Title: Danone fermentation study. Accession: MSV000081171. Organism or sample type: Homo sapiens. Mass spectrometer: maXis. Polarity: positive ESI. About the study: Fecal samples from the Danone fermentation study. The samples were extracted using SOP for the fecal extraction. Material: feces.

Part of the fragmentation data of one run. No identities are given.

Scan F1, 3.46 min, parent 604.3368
peaks = {87.0433: 13, 89.0591: 24, 102.0698: 13, 133.0867: 13, 146.0976: 8, 155.0963: 17, 171.8000: 9, 199.1260: 8, 253.1318: 11, 254.1429: 10, 293.1711: 8, 315.1961: 8, 320.1955: 10, 337.1054: 14, 365.1374: 18, 366.1299: 10, 518.0468: 8, 584.3304: 8, 593.8434: 11, 601.3265: 14, 601.8381: 10, 604.3399: 100}

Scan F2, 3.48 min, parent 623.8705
peaks = {89.0590: 51, 267.1615: 20, 276.0607: 19, 300.1432: 32, 309.1670: 32, 311.2006: 16, 333.1833: 23, 346.1957: 21, 365.1270: 16, 373.1698: 70, 374.1777: 18, 374.8284: 17, 455.2184: 16, 464.2153: 17, 465.2254: 46, 615.2756: 21, 615.3637: 46, 621.3456: 18, 621.9023: 21, 622.0280: 56, 622.3495: 16, 623.8782: 100}

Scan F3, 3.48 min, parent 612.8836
peaks = {89.0606: 52, 133.0866: 100, 166.0900: 27, 175.9915: 17, 177.1074: 33, 210.1195: 40, 221.1381: 24, 232.1345: 25, 235.0720: 18, 303.1691: 19, 337.1054: 31, 343.1665: 29, 344.1180: 18, 365.1482: 96, 366.1497: 46, 385.0947: 17, 490.2197: 18, 591.3231: 20, 610.2263: 20, 610.3488: 18, 611.2806: 18, 611.3181: 37}

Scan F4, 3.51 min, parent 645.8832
peaks = {89.0618: 14, 117.0874: 11, 133.0865: 45, 144.0765: 14, 149.0626: 12, 177.1121: 12, 191.0789: 12, 205.1295: 11, 232.1313: 12, 233.0852: 14, 283.0532: 11, 308.0664: 11, 329.1574: 14, 337.0258: 10, 337.1042: 100, 338.1035: 11, 412.1109: 11, 424.0952: 11, 593.2853: 11, 637.3766: 12, 643.9100: 13, 645.8804: 73}

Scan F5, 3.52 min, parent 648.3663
peaks = {89.0617: 2, 133.0860: 1, 150.0633: 2, 189.1156: 2, 276.1556: 1, 331.1504: 1, 333.1646: 2, 334.1153: 2, 335.1830: 3, 337.1045: 100, 338.1081: 12, 614.3195: 1, 645.8942: 6, 646.3886: 2, 648.3621: 13}

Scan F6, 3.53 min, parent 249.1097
peaks = {81.0721: 4, 132.0826: 6, 136.1218: 3, 145.0917: 3, 160.1131: 4, 161.0950: 3, 191.1057: 3, 195.0493: 5, 197.0184: 5, 203.0578: 2, 222.0130: 3, 231.1316: 6, 231.1847: 6, 233.0265: 6, 239.2354: 4, 240.0593: 4, 249.1071: 100}

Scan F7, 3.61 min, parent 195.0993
peaks = {95.0843: 4, 135.0236: 7, 135.0415: 15, 135.1192: 6, 137.0868: 10, 148.1091: 6, 149.0517: 9, 154.9469: 6, 162.0618: 6, 172.0398: 8, 172.9867: 8, 184.1018: 12, 192.0731: 7, 195.1021: 100}

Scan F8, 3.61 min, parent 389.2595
peaks = {101.0650: 24, 153.0535: 21, 169.0471: 24, 183.1189: 25, 189.1076: 20, 196.8430: 22, 201.0482: 21, 217.0829: 44, 241.1908: 28, 247.0829: 21, 271.1440: 31, 277.0954: 37, 326.1215: 21, 329.2032: 22, 337.2388: 20, 341.0771: 21, 343.0959: 20, 347.1360: 23, 358.1306: 24, 361.1958: 21, 369.2420: 24, 387.2337: 100}

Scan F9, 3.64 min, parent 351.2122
peaks = {150.0616: 3, 160.9883: 4, 173.1002: 4, 180.1084: 4, 205.0710: 3, 215.0397: 4, 215.1483: 3, 251.2128: 4, 252.0825: 4, 253.2026: 5, 287.0622: 3, 293.1836: 5, 299.1154: 6, 305.1797: 5, 313.0633: 5, 324.2187: 4, 333.2194: 4, 333.2585: 4, 335.1698: 4, 349.1697: 13, 349.1968: 25, 351.2154: 100}

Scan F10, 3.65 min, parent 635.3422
peaks = {133.0848: 11, 150.1211: 11, 161.0645: 15, 181.0480: 12, 183.0360: 14, 321.1580: 16, 333.1780: 20, 337.1062: 28, 348.2001: 14, 358.1438: 27, 365.1422: 17, 387.1898: 100, 388.2045: 14, 465.1913: 15, 510.2585: 42, 511.2661: 37, 512.2673: 12, 557.2086: 12, 589.3036: 38, 590.3097: 13, 633.2650: 13, 635.3452: 54}

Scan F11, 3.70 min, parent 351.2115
peaks = {123.0753: 2, 131.0833: 2, 149.0178: 3, 151.1014: 3, 152.0956: 2, 162.0755: 2, 167.0852: 4, 174.1310: 2, 185.1068: 2, 191.0589: 3, 220.1028: 2, 267.0229: 2, 268.0995: 3, 280.1109: 2, 292.1397: 4, 317.0710: 3, 333.1991: 8, 338.1582: 2, 345.1263: 2, 349.1547: 7, 349.1989: 18, 351.2146: 100}

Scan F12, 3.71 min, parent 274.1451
peaks = {105.0688: 7, 115.0514: 10, 123.0423: 6, 125.0638: 9, 126.0984: 7, 133.0607: 7, 143.0296: 6, 151.0966: 12, 153.0200: 9, 179.1400: 7, 186.0555: 7, 189.0569: 47, 190.0070: 8, 190.0578: 28, 197.0134: 7, 198.0517: 9, 200.0760: 7, 209.0221: 6, 231.0730: 7, 250.0181: 7, 255.2491: 8, 274.1423: 100}

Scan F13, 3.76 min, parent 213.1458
peaks = {84.9599: 5, 99.0428: 10, 108.0871: 6, 117.9957: 5, 122.1113: 6, 126.0966: 6, 134.1018: 8, 136.1189: 25, 141.0902: 7, 149.0337: 6, 149.0594: 12, 150.0598: 24, 152.0755: 5, 154.9365: 5, 155.0629: 7, 155.1375: 5, 170.9187: 5, 176.1163: 6, 176.1502: 9, 193.1601: 5, 203.0611: 7, 213.1441: 100}

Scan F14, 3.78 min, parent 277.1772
peaks = {119.0832: 6, 141.0854: 6, 149.1300: 5, 153.1305: 5, 159.0368: 5, 162.0531: 5, 164.1434: 5, 168.9867: 8, 177.1596: 5, 186.0485: 6, 193.0498: 5, 194.0093: 5, 197.0106: 8, 197.0452: 6, 225.2579: 8, 244.7239: 5, 256.1363: 6, 264.1152: 7, 267.1106: 7, 270.9311: 8, 271.0564: 9, 277.1783: 100}

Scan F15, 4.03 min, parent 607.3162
peaks = {89.0574: 11, 247.0843: 19, 255.0881: 15, 259.1120: 19, 261.1089: 46, 262.1159: 22, 285.1199: 12, 287.1183: 20, 299.1641: 10, 351.1830: 45, 365.1440: 48, 366.1407: 37, 367.1406: 13, 367.2049: 14, 369.1949: 64, 370.1989: 13, 387.2050: 100, 388.2076: 26, 480.2129: 25, 587.2842: 21, 605.2988: 18, 607.3180: 95}

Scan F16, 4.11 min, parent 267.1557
peaks = {84.9558: 5, 134.0966: 7, 139.1126: 4, 146.0743: 9, 148.1079: 4, 149.0675: 5, 154.9469: 8, 165.1288: 5, 172.9537: 5, 175.0472: 6, 176.9417: 5, 184.9953: 5, 194.0937: 6, 208.1269: 9, 215.1804: 9, 226.0618: 5, 244.0022: 5, 245.1427: 5, 248.9253: 4, 250.0815: 7, 265.1333: 4, 267.1571: 100}

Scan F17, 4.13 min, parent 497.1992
peaks = {121.0716: 2, 129.0732: 4, 153.0911: 3, 157.0963: 3, 175.1141: 2, 218.0170: 2, 235.1250: 2, 247.1739: 2, 258.1041: 2, 259.0943: 100, 260.0961: 16, 261.0511: 2, 261.1102: 94, 262.1181: 7, 309.0735: 2, 377.1612: 6, 437.1839: 7, 438.1057: 2, 488.7510: 3, 495.1357: 2, 495.2581: 4, 497.2044: 26}

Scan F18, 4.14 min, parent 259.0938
peaks = {137.0574: 1, 259.0940: 100}

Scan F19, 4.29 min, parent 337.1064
peaks = {142.0878: 1, 226.1539: 3, 335.1924: 1, 335.2177: 1, 337.1043: 100}

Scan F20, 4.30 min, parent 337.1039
peaks = {121.0611: 1, 166.1329: 1, 226.1555: 3, 335.1830: 1, 337.1047: 100}

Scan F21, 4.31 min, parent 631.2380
peaks = {170.0938: 5, 213.1003: 10, 226.1141: 6, 227.0820: 15, 235.0990: 6, 239.1155: 7, 241.0944: 9, 245.0954: 10, 256.1442: 5, 285.1337: 6, 337.1049: 19, 345.1010: 7, 345.1436: 100, 346.1484: 35, 347.1532: 16, 353.0680: 5, 365.1249: 5, 429.2725: 7, 491.0198: 6, 627.3414: 6, 629.1805: 9, 631.2423: 34}

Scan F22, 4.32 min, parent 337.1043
peaks = {226.1559: 2, 335.1933: 1, 335.2253: 1, 337.1041: 100}

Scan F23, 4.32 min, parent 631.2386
peaks = {105.0347: 6, 154.0699: 6, 177.0521: 6, 227.0821: 10, 241.1342: 8, 259.1220: 11, 267.1098: 8, 299.1363: 8, 345.1431: 100, 346.1485: 11, 347.1405: 7, 350.1634: 6, 356.1065: 6, 361.1648: 7, 365.1378: 6, 463.2304: 8, 493.1805: 6, 512.1762: 6, 603.5275: 8, 628.3168: 6, 629.3526: 6, 631.2387: 19}

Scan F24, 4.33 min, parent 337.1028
peaks = {79.9868: 1, 83.0843: 1, 125.1051: 1, 129.8561: 1, 157.0988: 1, 191.0134: 1, 197.0069: 1, 219.1049: 2, 221.1519: 1, 226.1537: 6, 243.1392: 1, 283.0214: 1, 284.0726: 1, 292.1512: 1, 312.0619: 1, 313.0522: 1, 330.0876: 1, 335.1759: 1, 337.1046: 100}

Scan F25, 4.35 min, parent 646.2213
peaks = {112.0761: 5, 149.0497: 4, 149.0641: 4, 149.1534: 4, 175.0150: 5, 177.0284: 19, 244.9747: 4, 273.1246: 5, 332.1047: 100, 333.1117: 17, 333.1698: 7, 334.1092: 6, 335.1983: 5, 336.7937: 4, 337.1046: 86, 337.1924: 7, 409.0777: 5, 447.1363: 6, 467.5704: 5, 470.7219: 5, 499.2194: 4, 643.3227: 4}

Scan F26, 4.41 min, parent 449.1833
peaks = {81.0693: 6, 129.0487: 8, 133.0643: 100, 149.0663: 6, 175.1338: 6, 189.1271: 6, 209.0814: 10, 241.1625: 6, 275.1205: 5, 275.1736: 7, 279.0958: 7, 297.1308: 16, 329.2110: 6, 331.1522: 6, 333.0876: 6, 335.1843: 5, 362.1969: 8, 371.0882: 9, 431.7683: 6, 441.1497: 9, 447.2856: 20, 449.1774: 97}

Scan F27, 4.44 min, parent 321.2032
peaks = {93.0703: 6, 115.0635: 4, 126.1035: 6, 189.1659: 5, 192.8873: 7, 215.0245: 5, 222.0509: 5, 227.1626: 4, 233.1536: 5, 243.1211: 5, 248.0067: 7, 255.1370: 6, 261.1080: 13, 277.2291: 7, 283.1137: 5, 284.1358: 5, 293.0421: 5, 293.3160: 5, 305.1432: 5, 319.1481: 26, 319.1796: 12, 321.2018: 100}

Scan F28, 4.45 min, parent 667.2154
peaks = {229.1184: 1, 273.0682: 1, 288.7557: 1, 304.1432: 1, 321.1978: 1, 335.1847: 2, 337.1052: 51, 338.1073: 10, 339.1122: 2, 340.1105: 1, 353.0985: 100, 353.2325: 1, 354.1034: 25, 355.1165: 1, 381.1905: 1, 665.4304: 1}

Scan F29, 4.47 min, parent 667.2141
peaks = {261.1029: 1, 337.0187: 1, 337.0641: 2, 337.1048: 47, 338.1093: 11, 353.0990: 100, 354.1020: 16, 355.1067: 3, 665.4048: 1}

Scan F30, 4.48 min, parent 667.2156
peaks = {226.0172: 4, 261.1107: 17, 301.1309: 3, 337.1039: 54, 338.1032: 13, 339.1112: 3, 341.1998: 3, 353.0990: 100, 353.2359: 3, 354.1057: 17, 355.1108: 3, 359.2363: 4, 371.2610: 5, 418.4484: 3, 426.7362: 3, 429.2620: 4, 430.2600: 4, 445.2349: 4, 451.1139: 4, 463.2406: 4, 494.2214: 3, 665.3577: 3}

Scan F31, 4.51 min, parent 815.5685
peaks = {199.1510: 2, 213.1639: 4, 227.1448: 2, 241.1945: 3, 245.1537: 4, 247.1673: 4, 254.2066: 3, 261.1844: 2, 337.2494: 3, 353.2489: 3, 355.2631: 100, 356.2669: 27, 371.2597: 14, 372.2607: 3, 373.2736: 57, 374.2782: 14, 391.2838: 4, 405.2634: 2, 797.5655: 2, 799.5768: 6, 800.5783: 2, 815.5723: 5}

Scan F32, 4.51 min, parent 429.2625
peaks = {119.0842: 6, 131.0850: 4, 159.1156: 8, 163.0748: 5, 199.1460: 6, 213.1630: 6, 227.1395: 4, 239.1787: 11, 245.1569: 7, 355.2633: 83, 356.2621: 38, 357.2674: 8, 373.2709: 5, 374.2769: 10, 410.7572: 5, 411.2257: 15, 412.2373: 5, 418.2547: 4, 427.2190: 5, 427.2331: 5, 427.3193: 5, 429.2613: 100}

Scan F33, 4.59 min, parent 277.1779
peaks = {79.0518: 5, 81.0713: 6, 99.0787: 9, 106.0721: 5, 123.0814: 7, 137.0936: 6, 151.1009: 5, 174.0642: 5, 179.0018: 6, 183.1058: 7, 185.0880: 9, 197.0111: 5, 198.1543: 7, 207.0560: 5, 214.0072: 6, 234.9506: 6, 238.2016: 6, 258.1917: 6, 261.1563: 6, 263.1131: 5, 275.2718: 8, 277.1741: 100}

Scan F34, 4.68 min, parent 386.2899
peaks = {95.0845: 9, 105.0356: 6, 107.0480: 7, 113.0952: 6, 123.1134: 6, 132.0829: 6, 171.1225: 7, 177.0281: 6, 183.1730: 14, 215.0158: 7, 226.1102: 7, 233.8485: 10, 243.1635: 8, 252.1712: 6, 300.0951: 7, 305.1100: 6, 368.2677: 10, 369.2643: 7, 377.1049: 7, 377.1877: 7, 384.3080: 8, 386.2954: 100}

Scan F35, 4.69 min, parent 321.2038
peaks = {83.0834: 4, 107.0471: 5, 131.1269: 4, 138.1046: 4, 167.0527: 4, 200.1564: 5, 203.9313: 4, 214.0078: 6, 220.9353: 4, 238.0650: 4, 240.0785: 6, 251.0152: 5, 254.8409: 4, 259.2091: 6, 264.1130: 7, 290.8914: 4, 303.1882: 5, 308.8857: 5, 313.1462: 4, 319.0266: 4, 319.1885: 33, 321.2025: 100}

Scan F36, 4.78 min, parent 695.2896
peaks = {83.0441: 6, 89.0558: 6, 143.0890: 6, 151.0670: 6, 159.0789: 6, 253.1562: 10, 305.0625: 6, 324.8602: 7, 353.1967: 8, 365.1326: 13, 377.2441: 6, 429.7530: 6, 451.1473: 6, 493.1615: 5, 513.1937: 6, 522.7821: 5, 575.2523: 9, 578.7424: 7, 579.2180: 5, 635.2689: 9, 636.2693: 8, 695.2831: 100}

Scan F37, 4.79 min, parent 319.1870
peaks = {79.0546: 4, 95.0900: 6, 123.0408: 5, 123.1158: 5, 149.0614: 8, 150.0634: 8, 151.0534: 4, 161.1293: 5, 180.0995: 5, 227.1452: 6, 235.1510: 5, 241.0286: 5, 243.1339: 5, 244.2016: 6, 245.0716: 5, 261.1140: 5, 273.0624: 5, 288.1264: 6, 317.1246: 6, 317.1695: 26, 317.2077: 11, 319.1864: 100}

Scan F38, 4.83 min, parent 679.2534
peaks = {204.0880: 4, 306.6669: 3, 317.0135: 3, 336.2196: 5, 337.1026: 55, 338.0320: 3, 338.1071: 27, 339.1181: 3, 362.2427: 3, 365.1353: 100, 366.1385: 22, 367.1398: 4, 407.2586: 3, 445.2505: 4, 467.8113: 3, 471.3262: 4, 495.1773: 3, 495.2466: 3, 501.2097: 3, 530.4260: 3, 631.4764: 3, 677.3721: 5}

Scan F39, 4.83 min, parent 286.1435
peaks = {77.0376: 2, 81.0525: 3, 95.0484: 3, 115.0548: 6, 135.0422: 14, 143.0335: 3, 143.0515: 8, 154.9415: 3, 159.0498: 5, 160.0338: 3, 162.0669: 3, 165.0071: 3, 167.1078: 6, 169.0317: 3, 172.9549: 3, 201.0549: 44, 202.0499: 4, 213.1207: 3, 221.1378: 3, 253.1770: 3, 279.1428: 3, 286.1411: 100}

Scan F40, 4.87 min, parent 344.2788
peaks = {77.0289: 2, 85.0270: 9, 105.0322: 11, 106.0376: 3, 136.9350: 3, 151.1139: 2, 163.0474: 3, 163.0755: 100, 164.0774: 9, 164.1549: 2, 178.0517: 3, 183.0094: 2, 215.0244: 3, 240.2402: 3, 241.2332: 3, 266.1619: 3, 267.1029: 2, 284.1263: 2, 325.1294: 2, 329.1680: 4, 340.1732: 4, 344.2794: 13}

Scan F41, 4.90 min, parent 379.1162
peaks = {85.0653: 4, 109.0986: 5, 128.0622: 5, 145.0436: 5, 145.0643: 4, 158.1044: 6, 159.1039: 5, 161.1385: 5, 189.1228: 6, 197.0094: 5, 203.1835: 5, 230.1920: 4, 255.1570: 4, 293.1401: 6, 304.1295: 5, 331.2151: 4, 335.1796: 6, 339.2621: 4, 358.2786: 4, 359.2896: 5, 370.6650: 6, 379.1199: 100}

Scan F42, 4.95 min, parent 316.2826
peaks = {81.0707: 2, 93.0708: 2, 95.0462: 1, 95.0867: 5, 97.1047: 2, 105.0332: 12, 106.0380: 4, 109.1015: 3, 113.0924: 2, 121.1005: 2, 131.0891: 2, 140.1519: 1, 149.0592: 100, 150.0642: 11, 163.1419: 2, 215.0768: 2, 279.2292: 6, 280.2586: 11, 284.1140: 2, 288.2341: 1, 298.2750: 6, 316.2845: 35}

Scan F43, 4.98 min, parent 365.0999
peaks = {83.0842: 2, 87.0440: 2, 123.0411: 2, 135.0756: 2, 145.1049: 2, 149.0257: 2, 159.1095: 2, 214.1533: 3, 243.1084: 2, 251.0321: 3, 257.0791: 2, 300.8818: 2, 308.0466: 2, 321.1255: 2, 324.1280: 2, 329.6529: 2, 333.1471: 2, 345.2279: 2, 345.2719: 2, 347.1837: 2, 363.2195: 7, 365.1027: 100}

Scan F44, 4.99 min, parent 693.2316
peaks = {101.0322: 5, 133.0535: 5, 165.1302: 6, 236.0617: 5, 247.0879: 10, 291.1208: 5, 294.2072: 5, 295.0948: 6, 314.2188: 5, 335.2232: 5, 337.1053: 100, 338.1076: 15, 339.1101: 6, 368.1786: 5, 379.1191: 12, 379.2249: 6, 380.1144: 8, 381.1326: 10, 381.1566: 8, 445.3194: 5, 542.8930: 5, 641.0508: 6}

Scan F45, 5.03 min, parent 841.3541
peaks = {131.0881: 6, 147.0777: 8, 177.1340: 6, 195.1172: 9, 198.0142: 5, 221.1324: 8, 279.1652: 8, 279.1835: 8, 313.0927: 5, 361.1732: 6, 475.1899: 5, 481.2227: 10, 496.1807: 6, 539.3153: 6, 541.2311: 6, 601.2595: 10, 661.2870: 9, 721.3121: 11, 722.2933: 5, 781.3223: 43, 782.3314: 14, 841.3513: 100}

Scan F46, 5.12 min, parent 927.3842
peaks = {117.0713: 6, 157.1039: 4, 166.0790: 3, 175.0416: 3, 183.1146: 5, 305.1870: 10, 365.2108: 6, 507.2282: 5, 566.9440: 5, 567.2645: 6, 627.2693: 4, 628.2722: 4, 687.2988: 8, 747.3212: 7, 808.3700: 4, 867.3787: 13, 868.3663: 11, 922.9279: 4, 923.0085: 62, 923.9471: 4, 924.0138: 15, 927.3796: 100}

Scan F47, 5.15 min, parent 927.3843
peaks = {153.0788: 3, 155.0899: 6, 180.0957: 5, 207.1184: 4, 239.1430: 3, 247.1574: 4, 247.9289: 3, 447.2166: 3, 507.2380: 4, 567.2624: 4, 678.9347: 3, 687.2917: 4, 747.3190: 4, 790.9977: 5, 807.3525: 8, 867.3651: 14, 868.3723: 6, 869.3701: 4, 923.0130: 47, 924.0183: 19, 925.0073: 3, 927.3804: 100}

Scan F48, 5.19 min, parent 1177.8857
peaks = {161.1314: 2, 195.1376: 2, 215.1806: 2, 221.1517: 2, 229.1942: 2, 243.2078: 2, 247.1684: 2, 257.2247: 1, 261.1839: 1, 275.2039: 3, 321.2597: 2, 339.2690: 4, 357.2787: 100, 358.2821: 26, 359.2870: 4, 375.2890: 12, 376.2881: 2, 393.2990: 3, 749.5711: 1, 785.5926: 32, 786.5942: 13, 787.6006: 6}

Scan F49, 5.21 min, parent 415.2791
peaks = {81.0664: 9, 85.0289: 6, 93.0689: 7, 105.0353: 13, 111.1140: 9, 119.0862: 9, 133.0681: 8, 145.1053: 8, 149.0589: 19, 155.1076: 7, 175.0337: 7, 205.0916: 7, 211.2112: 10, 212.0535: 8, 223.9780: 8, 301.1756: 7, 357.2741: 19, 358.2975: 8, 395.2880: 13, 399.2953: 11, 413.2452: 7, 415.2801: 100}

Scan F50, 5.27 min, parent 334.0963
peaks = {105.0330: 11, 149.0594: 100, 150.0632: 13, 160.9911: 1, 179.0011: 2, 197.0115: 3, 215.0227: 3, 334.0967: 26}

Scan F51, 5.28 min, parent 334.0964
peaks = {105.0332: 10, 149.0595: 100, 150.0631: 13, 151.0640: 1, 179.0007: 2, 197.0128: 3, 215.0216: 2, 334.0968: 18}

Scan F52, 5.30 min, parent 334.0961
peaks = {105.0332: 12, 149.0596: 100, 150.0625: 13, 151.0644: 1, 160.9906: 1, 179.0026: 2, 197.0122: 4, 215.0213: 4, 334.0968: 22}

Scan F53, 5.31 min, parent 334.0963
peaks = {105.0337: 15, 106.0372: 1, 149.0594: 100, 150.0630: 13, 151.0659: 1, 160.9900: 1, 179.0011: 3, 197.0128: 4, 215.0232: 6, 285.0648: 1, 334.0970: 31}

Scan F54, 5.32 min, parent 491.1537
peaks = {105.0334: 8, 149.0594: 19, 150.0635: 2, 160.9916: 2, 179.0028: 4, 197.0121: 6, 215.0223: 6, 267.0524: 2, 285.0637: 3, 334.0965: 100, 335.0987: 9, 336.0962: 2, 371.0782: 3, 389.0896: 2, 475.1068: 8, 476.1087: 3}

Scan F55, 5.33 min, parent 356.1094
peaks = {101.0570: 2, 105.0325: 24, 106.0381: 3, 133.1018: 2, 135.1187: 2, 149.0594: 100, 159.1187: 2, 160.9903: 2, 161.1358: 3, 179.0044: 4, 195.1402: 3, 197.0175: 3, 215.0219: 7, 217.0690: 3, 267.0611: 3, 285.0666: 5, 286.0663: 2, 311.0808: 11, 312.0784: 4, 330.0220: 3, 337.2383: 3, 356.1085: 35}

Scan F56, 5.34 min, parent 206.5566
peaks = {95.0504: 3, 103.0113: 2, 103.9828: 3, 104.9017: 2, 105.0330: 100, 106.0373: 5, 121.0995: 3, 124.0850: 3, 138.0694: 2, 150.9865: 7, 160.9901: 4, 165.1144: 9, 166.0946: 4, 168.9895: 4, 178.9991: 9, 180.0026: 3, 186.0053: 2, 187.1524: 3, 195.0483: 29, 197.0127: 25, 198.0193: 7, 204.0543: 35}

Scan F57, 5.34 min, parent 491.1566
peaks = {105.0330: 7, 149.0588: 16, 150.0625: 2, 160.9908: 2, 179.0020: 4, 197.0131: 4, 215.0229: 5, 267.0541: 2, 285.0626: 2, 334.0963: 100, 335.0988: 10, 336.0949: 3, 371.0792: 3, 389.0903: 3, 475.1062: 9, 476.1100: 2}

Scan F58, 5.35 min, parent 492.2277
peaks = {105.0329: 8, 149.0597: 21, 150.0616: 2, 160.9919: 3, 179.0014: 6, 197.0126: 7, 215.0222: 5, 267.0547: 3, 273.0795: 2, 285.0658: 3, 334.0965: 100, 335.0999: 9, 336.0944: 4, 345.0616: 2, 371.0806: 4, 389.0911: 2, 390.0916: 1, 475.1062: 9, 476.1143: 2}

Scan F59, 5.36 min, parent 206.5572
peaks = {77.0404: 10, 79.0525: 5, 105.0325: 100, 106.0405: 9, 109.0635: 5, 135.0454: 5, 145.0723: 4, 150.9861: 5, 161.9928: 4, 164.9400: 3, 165.1113: 27, 168.9952: 3, 178.9798: 5, 179.0005: 11, 186.0495: 6, 195.0235: 5, 195.0483: 19, 196.1259: 5, 196.9825: 4, 197.0135: 35, 198.0138: 3, 204.0569: 15}

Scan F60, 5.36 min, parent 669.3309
peaks = {109.0987: 5, 149.0607: 7, 231.0907: 5, 319.1906: 5, 334.0900: 6, 337.1039: 27, 337.2029: 10, 338.1100: 24, 340.1029: 5, 353.0801: 100, 353.1834: 6, 354.0847: 30, 355.0728: 14, 355.2157: 38, 355.2767: 5, 356.2176: 11, 359.1662: 8, 373.2244: 98, 374.2257: 15, 391.2388: 20, 392.2420: 7, 669.3293: 85}
